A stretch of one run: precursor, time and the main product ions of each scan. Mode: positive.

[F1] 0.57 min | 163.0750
105.031 66
108.043 6
123.013 6
124.989 8
133.054 13
140.040 11
144.041 6
163.072 100

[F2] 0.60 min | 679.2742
337.102 55
338.105 6
339.111 3
365.135 100
366.142 17

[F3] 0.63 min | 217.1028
105.030 30
132.993 7
152.036 17
178.996 9
197.012 22
198.014 9
209.062 14
214.062 7
215.026 19
217.105 100

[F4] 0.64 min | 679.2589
337.103 47
338.106 13
365.136 100
366.141 26
367.143 4

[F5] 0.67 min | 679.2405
337.021 3
337.103 63
338.108 11
365.136 100
366.138 14
367.141 4

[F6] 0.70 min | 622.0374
290.928 10
337.109 26
394.977 11
485.957 9
520.123 14
524.743 10
532.996 13
575.003 14
607.134 14
622.029 100

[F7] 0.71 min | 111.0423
87.003 36
93.019 9
97.005 5
99.941 5
105.011 9
108.011 8
111.043 100

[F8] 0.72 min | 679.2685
149.058 3
337.104 54
338.104 14
365.135 100
366.091 4
366.139 25
367.145 5
457.129 4
532.902 5
632.088 3

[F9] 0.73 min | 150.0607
77.023 8
80.989 11
95.047 10
105.033 89
106.036 36
113.056 10
142.965 10
150.063 100

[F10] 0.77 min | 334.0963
105.033 6
149.059 100
150.063 16
334.100 4

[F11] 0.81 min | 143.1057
85.063 21
97.061 17
97.966 23
105.029 7
107.087 20
122.018 7
125.093 74
131.973 13
136.952 9
143.106 100

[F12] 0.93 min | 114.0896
90.942 7
97.062 3
100.942 2
108.958 1
114.090 100

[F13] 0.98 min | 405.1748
163.075 22
199.070 19
217.075 38
218.077 14
243.088 11
245.068 100
246.072 15
263.079 86
337.101 11
359.180 31

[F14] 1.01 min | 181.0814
97.971 11
115.006 7
118.044 8
141.954 9
149.054 6
156.077 7
159.968 19
170.032 6
171.086 23
181.084 100

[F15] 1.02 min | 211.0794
84.954 4
105.030 28
131.043 4
149.060 100
150.061 9
169.083 4
186.967 6
192.065 6
198.116 6
211.083 25

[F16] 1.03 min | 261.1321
143.102 17
144.110 21
147.030 9
168.996 9
170.075 9
171.088 9
180.090 15
183.105 11
201.082 9
261.130 100

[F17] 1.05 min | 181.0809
97.967 12
105.031 10
141.961 23
157.972 10
158.971 12
159.966 13
165.091 17
166.040 10
177.981 8
181.083 100

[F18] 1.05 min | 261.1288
125.095 8
143.104 30
150.987 11
185.083 13
194.086 9
223.055 9
232.971 10
236.955 9
244.049 10
261.125 100

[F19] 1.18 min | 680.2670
337.105 58
337.227 3
338.105 8
339.105 5
365.136 100
366.139 24
467.170 4

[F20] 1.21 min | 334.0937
105.034 11
149.058 100
150.039 3
150.063 13
151.065 5

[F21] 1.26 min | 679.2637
337.104 36
338.106 3
339.121 4
365.136 100
366.139 14
367.144 3

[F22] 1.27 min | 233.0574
155.024 41
165.087 35
168.102 32
191.935 31
204.019 35
209.065 100
215.020 63
215.055 41
216.032 36
219.072 31

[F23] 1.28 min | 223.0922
105.031 16
141.951 9
177.881 10
182.988 9
195.037 11
199.952 12
207.104 9
211.060 9
218.042 12
223.092 100

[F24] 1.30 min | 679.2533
337.103 68
338.107 9
339.111 5
365.135 100
366.137 21

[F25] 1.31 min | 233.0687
105.032 100
125.017 28
160.989 28
181.947 30
187.127 43
189.039 51
190.082 29
197.013 63
197.122 33
215.091 32

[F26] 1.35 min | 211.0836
105.032 35
113.963 5
115.076 5
149.060 100
153.089 4
168.119 5
179.109 5
192.103 4
196.053 7
211.083 38

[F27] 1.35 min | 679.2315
337.008 4
337.103 56
338.109 19
364.838 3
365.081 4
365.134 100
366.138 22

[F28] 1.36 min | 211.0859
102.971 8
105.033 25
106.027 7
125.966 7
125.985 9
149.057 100
150.058 10
165.091 8
192.106 7
211.082 41

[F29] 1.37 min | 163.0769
105.031 60
148.056 15
153.056 9
163.074 100

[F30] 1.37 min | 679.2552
337.103 48
338.106 14
365.041 3
365.137 100
366.137 22

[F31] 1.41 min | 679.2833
337.106 46
338.102 3
365.136 100
366.141 19
367.133 3

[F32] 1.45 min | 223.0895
87.035 59
105.032 46
123.039 73
136.923 39
147.017 85
160.007 78
177.034 78
197.010 44
201.057 61
205.016 100

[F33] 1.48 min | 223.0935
89.058 8
128.985 6
144.080 10
149.024 11
149.061 6
155.975 7
163.072 9
179.071 7
189.048 11
223.092 100

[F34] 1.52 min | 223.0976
105.014 73
105.034 100
121.063 58
139.045 58
149.040 60
175.983 67
197.014 92
198.141 50
209.006 69
216.972 62

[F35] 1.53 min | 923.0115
247.933 22
321.929 23
433.942 7
453.948 7
565.963 20
657.971 6
677.980 41
789.991 61
790.995 10
923.018 100

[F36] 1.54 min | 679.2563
337.102 52
338.108 15
365.136 100
366.140 21
377.966 4
452.393 3
469.046 4

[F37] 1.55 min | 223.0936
106.035 7
126.033 7
141.089 7
149.056 5
168.990 5
185.086 5
205.085 9
215.025 5
218.959 5
223.092 100

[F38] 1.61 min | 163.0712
105.011 6
105.033 41
109.065 6
116.058 10
140.055 7
145.083 5
148.036 10
163.074 100

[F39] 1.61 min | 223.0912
95.046 11
97.965 6
113.969 5
123.089 9
124.035 5
170.954 5
197.013 7
199.996 6
215.007 7
223.094 100

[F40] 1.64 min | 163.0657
104.944 14
105.033 100
119.084 12
139.016 16
140.028 15
144.048 7
148.031 12
150.823 7

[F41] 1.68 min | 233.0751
105.028 44
105.042 39
167.027 38
181.043 36
197.015 99
209.027 56
209.065 100
211.044 44
215.002 56
221.076 39

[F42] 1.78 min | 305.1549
95.048 6
105.032 10
137.058 17
167.044 6
176.003 6
184.972 7
185.032 6
283.020 8
297.145 6
305.158 100

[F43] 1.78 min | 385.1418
181.086 49
194.042 23
225.054 12
227.072 13
237.056 37
306.965 11
314.108 25
326.105 47
383.064 12
385.146 100

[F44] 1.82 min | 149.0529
77.037 9
88.009 10
89.058 8
95.051 10
97.991 9
105.033 100
106.037 7
122.016 9
128.017 7
131.931 7

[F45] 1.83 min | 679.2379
337.099 33
338.070 3
338.107 7
339.102 3
365.136 100
366.139 10
367.139 5

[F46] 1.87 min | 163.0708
84.960 6
100.987 7
105.033 44
131.053 6
133.975 7
140.040 13
163.075 100

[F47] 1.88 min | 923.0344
247.931 27
319.933 16
321.928 26
431.950 13
433.940 16
453.949 18
565.963 22
677.977 65
789.985 100
790.995 19

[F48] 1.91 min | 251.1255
123.118 11
140.999 9
145.005 9
165.111 15
172.005 11
177.029 13
178.998 8
183.073 11
190.020 9
251.123 100

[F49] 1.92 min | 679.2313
337.106 37
338.106 9
365.134 100
366.139 15

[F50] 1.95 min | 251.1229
105.032 9
129.052 12
192.108 9
193.085 8
212.057 11
218.001 13
218.044 12
244.973 8
247.034 8
251.124 100

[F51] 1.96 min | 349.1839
154.061 12
185.079 48
186.082 12
200.057 4
258.059 5
268.075 5
275.133 5
294.104 5
347.170 7
349.184 100

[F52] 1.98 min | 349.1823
153.055 9
154.062 5
164.083 3
185.041 3
185.078 30
228.983 3
230.137 4
341.131 3
347.150 5
349.182 100

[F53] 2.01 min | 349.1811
105.033 9
125.060 4
153.050 4
167.072 3
185.079 28
186.084 5
222.055 3
304.181 4
347.173 6
349.181 100

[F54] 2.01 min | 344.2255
105.032 28
106.030 4
139.038 5
153.053 6
163.074 100
164.078 29
178.066 4
185.081 13
283.028 8
327.195 17

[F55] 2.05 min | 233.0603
84.084 43
105.034 84
164.072 63
197.891 47
199.060 51
209.036 56
209.065 100
215.026 89
218.065 61
223.002 49

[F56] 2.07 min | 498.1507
153.055 13
181.000 13
185.080 100
186.082 30
209.077 18
210.084 13
227.087 16
281.097 16
299.112 14
337.104 14

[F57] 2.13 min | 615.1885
272.178 9
295.070 7
301.073 15
337.104 100
338.107 14
384.007 8
441.184 8
483.124 8
604.169 9
612.315 12

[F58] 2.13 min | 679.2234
337.106 43
338.104 9
365.136 100
366.137 30
376.000 4

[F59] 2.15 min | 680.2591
337.104 30
338.107 7
365.080 4
365.135 100
366.143 15

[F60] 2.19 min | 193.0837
107.955 8
128.051 19
137.050 8
146.059 100
147.063 22
163.097 8
167.065 6
174.052 31
180.050 7
193.084 59

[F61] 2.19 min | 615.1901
197.002 8
209.079 6
298.144 7
301.076 29
337.104 100
338.110 49
442.973 6
447.113 10
459.155 10
544.196 8

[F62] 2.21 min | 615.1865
261.227 3
301.075 12
337.105 100
338.103 14

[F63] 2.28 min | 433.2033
183.088 7
256.186 7
314.097 6
331.114 7
340.982 8
342.057 7
406.204 6
431.098 9
431.217 8
433.203 100

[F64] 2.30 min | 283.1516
105.035 9
111.089 6
149.011 6
169.927 7
223.134 6
225.083 7
239.070 6
265.143 21
281.139 10
283.151 100

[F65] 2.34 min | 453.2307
89.061 12
105.031 11
153.064 8
214.122 10
244.096 8
285.058 9
297.056 9
435.217 41
436.232 14
453.231 100

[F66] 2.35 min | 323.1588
81.059 8
124.075 100
125.079 21
136.071 16
182.081 10
183.065 9
223.030 8
246.111 8
278.049 8
323.157 65

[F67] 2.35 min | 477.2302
179.006 6
323.985 4
331.088 5
337.105 18
338.101 5
382.085 4
389.176 4
395.222 4
475.248 5
477.228 100

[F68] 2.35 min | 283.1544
97.098 6
108.090 6
151.111 10
165.090 9
180.065 9
209.117 6
231.053 6
265.141 15
281.134 13
283.150 100

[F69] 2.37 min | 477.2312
137.055 5
191.106 5
255.039 6
265.140 5
267.159 6
309.161 6
335.104 7
337.103 21
462.196 6
477.230 100

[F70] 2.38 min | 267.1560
99.042 6
105.030 6
163.129 6
169.087 6
171.115 6
187.028 7
209.115 7
239.009 6
245.072 8
267.154 100

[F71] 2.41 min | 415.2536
89.058 87
123.115 19
133.084 73
149.060 25
159.067 26
177.110 47
202.104 28
216.122 80
377.129 20
415.255 100

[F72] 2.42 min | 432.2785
89.059 30
133.084 42
177.109 11
217.126 8
327.196 9
407.056 7
415.255 100
416.253 15
430.212 7
432.281 36

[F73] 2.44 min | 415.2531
89.058 88
133.085 100
149.061 11
177.109 40
178.119 11
202.104 12
219.117 11
221.136 17
309.187 21
415.250 85

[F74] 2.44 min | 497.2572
271.096 13
377.117 7
400.149 8
436.141 6
453.196 12
479.241 15
480.251 15
494.168 8
495.242 10
497.255 100

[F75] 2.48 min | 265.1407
105.030 54
132.963 39
149.064 38
181.941 39
197.003 41
205.085 35
207.052 40
207.103 100
215.038 41
231.056 46

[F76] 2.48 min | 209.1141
84.959 8
101.061 7
105.031 15
109.100 13
121.057 7
145.049 7
149.059 27
177.048 8
191.138 11
209.116 100

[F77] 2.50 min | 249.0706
95.082 8
97.987 6
105.043 9
138.997 6
178.007 9
189.053 7
190.966 7
225.099 7
231.059 6
249.070 100

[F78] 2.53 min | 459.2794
89.058 59
133.084 97
177.110 41
221.135 26
231.042 10
269.172 11
283.119 13
285.109 11
356.102 11
459.274 100

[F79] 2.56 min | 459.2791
89.058 35
133.064 23
133.087 66
177.111 16
240.104 16
265.164 16
285.022 19
333.046 13
457.202 13
459.282 100

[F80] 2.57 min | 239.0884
97.065 4
97.968 4
105.031 8
106.033 5
163.071 12
164.030 5
167.058 5
197.014 4
216.018 5
239.089 100

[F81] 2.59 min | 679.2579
337.105 51
338.112 16
365.136 100
366.137 16
367.143 5
369.142 3
529.233 3
538.120 3
677.240 5

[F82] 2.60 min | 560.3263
83.047 11
89.058 11
99.043 29
133.086 18
337.105 28
494.050 10
543.295 100
544.308 23
545.310 14
560.322 52

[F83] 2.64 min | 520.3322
87.042 7
89.058 39
133.085 34
177.111 24
221.137 11
337.101 13
503.306 100
504.317 17
505.307 11
520.337 81

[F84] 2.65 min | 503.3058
89.059 89
133.085 91
134.086 12
149.053 13
177.112 74
221.135 17
265.164 14
283.154 12
314.056 12
503.302 100

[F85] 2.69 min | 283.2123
101.057 9
112.086 83
122.083 7
123.040 18
138.103 9
169.048 7
215.018 9
225.110 11
267.172 12
283.211 100

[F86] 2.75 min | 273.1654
89.058 7
159.058 7
188.016 9
193.133 10
201.102 7
225.093 7
229.042 14
237.156 7
249.092 7
273.166 100

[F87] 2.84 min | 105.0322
77.037 12
95.049 12
105.033 100

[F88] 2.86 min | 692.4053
89.058 14
133.085 8
155.071 10
159.119 6
177.116 14
365.136 9
554.029 7
675.380 28
676.384 12
692.410 100

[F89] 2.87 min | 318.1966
80.052 14
89.058 100
102.067 29
124.080 33
133.086 96
142.093 13
149.058 74
150.062 75
155.098 42
177.112 38

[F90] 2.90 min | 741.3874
141.127 2
267.099 1
337.175 2
365.128 1
469.125 1
495.112 1
570.173 1
611.245 2
674.152 1
741.389 100

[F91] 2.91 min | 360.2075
87.041 27
89.058 100
133.085 49
144.077 27
155.067 18
163.073 77
177.110 22
197.111 15
349.189 12
352.180 13

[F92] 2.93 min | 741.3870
89.058 2
187.098 2
265.115 2
304.116 2
433.070 2
438.102 2
535.593 2
629.886 2
737.460 2
741.389 100

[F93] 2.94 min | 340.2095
80.054 25
89.058 93
102.068 22
105.033 19
124.078 31
133.085 89
155.098 33
163.075 52
177.113 47
338.105 100

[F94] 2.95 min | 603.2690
209.047 5
227.059 15
245.069 35
246.071 3
263.080 48
264.083 4
415.164 100
416.167 22
417.170 4
433.176 5

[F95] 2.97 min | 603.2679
227.060 6
228.067 5
245.070 31
263.079 34
267.072 4
365.132 10
415.164 100
416.167 19
433.190 4
569.208 5

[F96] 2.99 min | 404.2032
137.094 4
162.105 4
163.072 7
188.097 4
219.103 4
272.153 11
274.138 12
310.972 4
393.211 6
404.201 100

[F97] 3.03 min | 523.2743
89.059 17
133.085 22
261.134 6
337.107 7
512.279 12
512.784 15
520.266 41
520.768 21
521.274 7
523.272 100

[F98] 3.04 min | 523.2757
89.059 10
133.085 11
337.102 9
393.205 8
512.287 15
512.780 14
520.264 34
520.768 31
521.263 12
523.272 100

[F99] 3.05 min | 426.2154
133.085 22
153.957 7
177.114 14
197.113 7
244.087 7
291.063 9
415.232 22
423.704 14
424.227 11
426.215 100

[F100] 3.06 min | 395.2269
89.059 100
102.067 10
133.084 43
134.088 13
144.076 25
166.089 56
177.110 51
188.101 35
210.117 13
232.126 8

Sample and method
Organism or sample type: Homo sapiens
Instrument: maXis
Study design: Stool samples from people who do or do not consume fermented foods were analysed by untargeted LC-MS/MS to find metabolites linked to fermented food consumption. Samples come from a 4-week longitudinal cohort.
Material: feces
Dataset: Danone fermentation study
MassIVE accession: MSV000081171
